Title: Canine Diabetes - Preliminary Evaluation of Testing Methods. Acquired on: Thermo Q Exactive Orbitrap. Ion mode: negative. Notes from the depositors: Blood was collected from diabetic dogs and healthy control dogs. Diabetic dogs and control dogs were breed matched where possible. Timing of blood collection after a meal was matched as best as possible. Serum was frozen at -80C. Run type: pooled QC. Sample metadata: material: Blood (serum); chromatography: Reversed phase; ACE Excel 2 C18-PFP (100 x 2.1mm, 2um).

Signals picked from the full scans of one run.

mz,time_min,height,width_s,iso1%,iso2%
99.925,14.17,3.3e5,95,-,-
233.154,14.21,1.0e6,2,16,2
299.259,14.25,2.7e5,2,16,-
115.921,14.27,1.4e6,253,-,-
99.925,14.28,3.3e5,6,-,-
239.067,14.33,1.1e6,2,10,-
99.925,14.36,3.2e5,8,-,-
160.935,14.38,7.8e5,170,-,-
299.259,14.44,8.6e5,2,19,3
99.925,14.48,3.3e5,4,-,-
299.259,14.57,6.5e5,3,22,2
802.560,14.59,5.6e5,135,-,-
99.925,14.60,3.3e5,3,-,-
826.560,14.61,1.1e6,102,-,-
803.564,14.61,2.8e5,136,-,-
99.925,14.67,3.3e5,4,-,-
99.925,14.69,3.6e5,3,-,-
827.564,14.73,5.4e5,101,-,-
106.041,14.74,4.0e6,1,6,-
109.041,14.74,5.1e5,3,5,-
145.052,14.74,3.5e5,1,8,-
130.041,14.74,2.9e5,1,-,-
131.036,14.74,2.8e5,1,-,-
239.059,14.81,7.7e5,3,-,-
99.925,14.81,3.3e5,7,-,-
92.025,14.84,3.0e5,23,6,-
99.925,14.89,3.5e5,4,-,-
852.575,14.93,4.2e5,169,-,-
99.925,15.01,3.3e5,9,-,-
92.025,15.02,2.8e5,6,-,-
83.025,15.06,6.9e5,3,2,-
99.925,15.08,3.3e5,6,-,-
92.025,15.16,3.7e5,18,5,-
99.925,15.18,3.3e5,9,-,-
106.041,15.21,4.4e6,4,6,-
145.052,15.21,4.0e5,2,7,-
130.041,15.21,3.3e5,4,6,7
131.036,15.21,3.3e5,3,7,9
250.145,15.24,1.2e6,2,15,2
854.592,15.29,2.0e6,151,54,-
856.599,15.40,3.4e5,150,-,-
83.025,15.48,6.4e5,3,2,-
92.025,15.48,4.2e5,25,-,-
99.925,15.55,3.4e5,8,-,-
216.853,15.57,1.3e6,177,-,-
99.925,15.59,3.4e5,4,-,-
239.059,15.67,7.3e5,3,-,-
313.078,15.67,3.4e5,4,29,17
116.928,15.68,4.5e7,209,-,-
114.934,15.68,2.4e6,206,-,-
99.925,15.68,3.5e5,5,-,-
118.927,15.73,1.2e6,198,-,-
117.929,15.74,5.1e6,208,-,-
217.854,15.75,2.9e5,174,-,-
99.925,15.77,3.4e5,4,-,-
131.036,15.82,3.5e5,5,-,-
83.025,15.84,6.7e5,2,-,-
134.895,15.86,4.1e6,80,-,-
136.891,15.86,1.4e6,80,-,-
135.895,15.86,4.9e5,75,-,-
118.933,15.86,4.0e5,204,-,-
99.925,15.86,3.6e5,10,-,-
184.916,15.91,7.5e5,224,-,-
218.853,15.91,4.3e5,200,-,-
256.846,15.91,4.1e5,183,-,-
99.925,15.95,3.3e5,2,-,-
99.925,16.03,3.3e5,4,-,-
107.036,16.03,4.3e5,7,6,-
99.925,16.09,3.4e5,4,-,-
99.925,16.14,3.2e5,4,-,-
92.025,16.22,4.1e5,38,-,-
203.939,16.38,2.9e5,15,-,-
106.041,16.38,4.3e6,2,6,-
109.041,16.38,4.2e5,2,-,-
145.052,16.38,3.7e5,1,8,-
130.041,16.38,3.3e5,2,8,6
131.036,16.38,3.1e5,3,7,12
851.564,16.43,6.1e5,50,-,-
99.925,16.45,2.8e5,3,-,-
92.025,16.46,4.0e5,9,-,-
83.025,16.48,5.0e5,11,-,-
99.925,16.48,2.9e5,4,-,-
850.561,16.52,1.1e6,52,-,-
99.925,16.59,3.1e5,4,-,-
99.925,16.60,2.8e5,3,-,-
313.078,16.69,5.2e5,4,28,16
99.925,16.71,3.2e5,4,-,-
99.925,16.74,3.3e5,5,-,-
83.025,16.78,2.7e5,12,-,-
99.925,16.80,3.0e5,2,-,-
831.595,16.84,4.8e5,52,-,-
134.865,16.85,1.9e6,37,-,-
132.868,16.85,1.8e6,77,-,-
142.929,16.85,3.5e5,228,-,-
194.924,16.86,4.0e5,284,-,-
146.923,16.87,1.1e6,283,-,-
136.863,16.87,6.8e5,37,-,-
135.971,16.87,8.5e5,100,-,-
141.924,16.87,2.9e5,108,-,-
144.923,16.87,6.8e6,228,-,-
100.933,16.88,6.1e6,226,-,-
828.576,16.91,5.3e5,22,-,-
830.592,16.92,9.7e5,54,-,-
192.929,16.92,9.8e5,292,-,-
148.919,16.93,4.5e5,283,-,-
804.575,16.94,5.4e5,51,-,-
829.579,16.95,2.8e5,19,-,-
101.934,16.98,8.0e5,224,-,-
145.923,16.98,7.6e5,227,-,-
100.961,16.98,5.8e5,112,-,-
99.925,16.98,3.2e5,6,-,-
112.986,17.00,7.9e6,333,-,-
802.560,17.00,1.0e6,16,-,-
149.994,17.00,5.5e5,115,-,-
129.033,17.01,3.5e5,1,-,-
123.031,17.02,7.9e5,2,4,-
107.012,17.02,7.0e5,1,-,-
136.052,17.02,6.9e5,3,-,-
124.052,17.02,6.8e5,2,7,-
188.058,17.02,4.8e5,2,-,-
163.062,17.02,3.7e5,2,-,-
138.031,17.02,2.9e5,3,-,-
176.058,17.02,2.9e5,2,-,-
110.036,17.02,5.0e6,3,4,-
107.036,17.02,3.7e6,3,4,14
172.063,17.02,2.1e6,2,4,-
149.047,17.02,1.5e6,2,5,1
132.057,17.02,9.9e5,5,-,-
124.015,17.02,9.4e5,2,5,-
147.068,17.02,8.4e5,2,6,-
135.031,17.02,8.2e5,3,5,-
146.047,17.02,8.0e5,3,6,-
174.042,17.02,7.8e5,2,-,-
197.058,17.02,7.2e5,2,-,-
108.057,17.02,6.2e5,3,6,-
109.028,17.02,5.4e5,3,-,-
211.074,17.02,3.6e5,2,-,-
165.042,17.02,3.5e5,2,-,-
199.074,17.02,3.5e5,2,-,-
160.039,17.02,3.2e5,4,-,-
174.079,17.02,3.1e5,2,-,-
131.036,17.02,2.5e7,2,6,-
83.025,17.02,2.3e7,4,3,-
106.041,17.02,1.5e7,3,6,1
92.025,17.02,1.0e7,5,4,-
122.036,17.02,5.8e6,3,5,-
145.052,17.02,4.3e6,3,6,1
133.052,17.02,4.1e6,2,6,-
170.047,17.02,2.3e6,3,3,-
147.031,17.02,2.2e6,2,6,-
158.047,17.02,2.1e6,3,-,-
120.057,17.02,1.6e6,3,7,-
161.047,17.02,1.0e6,3,5,-
134.060,17.02,8.3e5,2,5,-
133.016,17.02,6.6e5,3,6,-
150.031,17.02,6.2e5,4,-,-
160.063,17.02,5.7e5,2,8,-
159.056,17.02,5.0e5,3,-,-
186.078,17.02,4.2e5,2,-,-
96.033,17.02,3.9e5,6,-,-
185.058,17.02,3.0e5,2,-,-
97.040,17.02,2.8e5,4,-,-
148.039,17.02,2.7e5,2,-,-
120.020,17.03,4.4e6,7,5,-
130.029,17.03,3.4e6,4,-,-
105.033,17.03,3.3e6,5,-,-
119.049,17.03,2.8e6,5,6,26
108.020,17.03,2.2e6,5,5,-
99.020,17.03,1.6e6,2,4,-
120.044,17.03,1.3e6,3,6,-
119.036,17.03,1.1e6,4,-,-
95.025,17.03,1.0e6,4,4,-
82.017,17.03,9.4e5,4,-,-
184.063,17.03,9.2e5,3,-,-
159.068,17.03,9.2e5,3,8,5
132.044,17.03,7.7e5,2,-,-
158.060,17.03,5.5e5,5,-,-
97.004,17.03,4.7e5,8,-,-
171.056,17.03,3.5e5,3,-,-
135.044,17.03,3.3e5,4,-,-
146.024,17.03,3.2e5,4,-,-
144.044,17.03,2.8e6,5,-,-
141.021,17.04,6.9e6,2,5,7
142.016,17.04,2.0e6,3,7,-
134.036,17.04,1.7e6,4,5,-
107.025,17.04,1.5e6,4,-,-
102.010,17.04,1.5e6,4,-,-
166.016,17.04,1.2e6,2,-,-
168.032,17.04,1.2e6,2,-,-
182.047,17.04,1.1e6,3,-,-
159.031,17.04,9.6e5,3,-,-
180.032,17.04,9.5e5,2,-,-
144.056,17.04,9.5e5,3,-,-
132.032,17.04,8.6e5,3,5,-
169.040,17.04,7.5e5,4,-,-
145.016,17.04,6.6e5,3,-,-
144.032,17.04,6.4e5,4,-,-
171.031,17.04,5.6e5,2,-,-
173.047,17.04,5.3e5,3,-,-
192.032,17.04,5.0e5,2,-,-
93.020,17.04,4.8e5,4,-,-
153.021,17.04,4.5e5,3,-,-
183.031,17.04,4.2e5,2,-,-
183.055,17.04,4.2e5,4,-,-
157.028,17.04,4.1e5,2,-,-
121.041,17.04,4.0e5,4,-,-
183.043,17.04,3.9e5,3,-,-
169.028,17.04,3.4e5,2,-,-
135.020,17.04,3.2e5,3,-,-
193.052,17.04,3.0e5,3,-,-
195.043,17.04,3.0e5,3,-,-
160.052,17.04,3.0e5,2,-,-
169.016,17.04,2.9e5,2,-,-
171.043,17.04,2.8e5,4,-,-
125.036,17.04,2.8e5,6,-,-
116.025,17.04,1.7e7,4,6,2
117.021,17.04,7.6e6,5,5,29
130.041,17.04,5.4e6,3,8,-
103.017,17.04,4.2e6,4,5,6
155.036,17.04,4.1e6,2,6,2
143.036,17.04,3.2e6,4,-,-
129.033,17.04,3.1e6,3,8,-
118.005,17.04,2.9e6,2,5,-
91.030,17.04,2.6e6,5,-,-
115.030,17.04,2.6e6,4,-,-
142.041,17.04,2.5e6,3,-,-
157.052,17.04,2.5e6,4,4,-
128.013,17.04,2.5e6,3,6,19
132.020,17.04,2.4e6,2,5,-
93.009,17.04,2.3e6,5,4,-
156.032,17.04,2.0e6,4,4,-
127.018,17.04,1.8e6,4,-,-
167.036,17.04,1.7e6,2,-,-
154.028,17.04,1.7e6,3,-,-
144.020,17.04,1.6e6,3,-,-
165.021,17.04,1.4e6,2,4,21
142.028,17.04,1.3e6,3,-,-
169.052,17.04,1.3e6,3,-,-
146.036,17.04,1.1e6,3,-,-
154.041,17.04,1.1e6,3,-,-
168.044,17.04,1.1e6,3,-,-
181.052,17.04,9.7e5,2,-,-
158.036,17.04,9.6e5,2,-,-
104.013,17.04,8.1e5,5,-,-
145.028,17.04,7.8e5,3,-,-
129.021,17.04,7.2e5,4,-,-
143.049,17.04,7.1e5,3,-,-
121.004,17.04,7.1e5,5,5,-
179.036,17.04,6.7e5,3,-,-
140.013,17.04,6.1e5,3,-,-
194.047,17.04,6.0e5,2,-,-
126.010,17.04,5.7e5,3,-,-
109.004,17.04,5.6e5,5,-,-
156.045,17.04,5.5e5,3,-,-
166.041,17.04,5.5e5,3,-,-
79.017,17.04,5.5e5,6,-,-
156.057,17.04,5.3e5,3,-,-
196.063,17.04,5.2e5,3,-,-
170.036,17.04,4.4e5,2,-,-
171.067,17.04,4.4e5,4,-,-
164.025,17.04,4.4e5,3,-,-
156.021,17.04,4.3e5,2,-,-
206.047,17.04,3.8e5,2,-,-
157.016,17.04,3.7e5,2,-,-
185.047,17.04,3.7e5,2,-,-
152.013,17.04,3.6e5,3,-,-
80.025,17.04,3.4e5,5,-,-
193.039,17.04,3.2e5,2,-,-
208.063,17.04,3.2e5,3,-,-
183.067,17.04,3.2e5,2,-,-
178.029,17.04,3.2e5,3,-,-
168.021,17.04,3.1e5,2,-,-
209.058,17.04,2.7e5,3,-,-
90.009,17.05,1.3e7,5,4,2
118.041,17.05,5.5e6,5,6,-
114.010,17.05,5.5e6,4,8,6
140.025,17.05,3.7e6,3,-,-
104.025,17.05,2.7e6,5,6,-
145.040,17.05,6.2e5,5,-,-
123.020,17.05,4.9e5,9,-,-
94.004,17.05,4.3e5,5,-,-
148.052,17.05,3.9e5,4,-,-
191.036,17.05,3.2e5,3,-,-
128.025,17.05,2.9e6,4,7,-
121.028,17.05,1.7e6,5,-,-
133.028,17.05,5.5e5,4,-,-
153.033,17.05,5.1e5,4,-,-
152.025,17.05,4.1e5,4,-,-
147.020,17.05,3.3e5,4,-,-
152.939,17.05,3.0e5,3,-,-
168.056,17.05,2.9e5,3,-,-
113.014,17.05,2.0e6,5,-,-
93.033,17.05,3.1e5,6,-,-
108.949,17.05,2.7e5,3,-,-
80.001,17.06,9.5e5,7,-,-
124.028,17.06,9.5e5,6,-,-
138.010,17.06,7.2e5,5,9,-
139.030,17.06,3.6e5,5,-,-
166.029,17.06,2.7e5,3,-,-
117.033,17.06,1.6e6,6,-,-
104.001,17.06,4.4e5,4,-,-
112.007,17.06,3.9e5,5,-,-
128.038,17.06,3.7e5,3,-,-
89.014,17.06,8.6e6,5,-,-
79.030,17.06,9.7e5,5,-,-
102.022,17.06,8.3e5,6,-,-
126.022,17.06,3.9e5,5,12,39
88.006,17.07,1.2e6,3,-,-
104.038,17.07,3.6e5,5,-,-
85.004,17.08,4.8e5,6,-,-
111.020,17.08,5.7e5,7,4,-
78.022,17.09,4.2e5,5,-,-
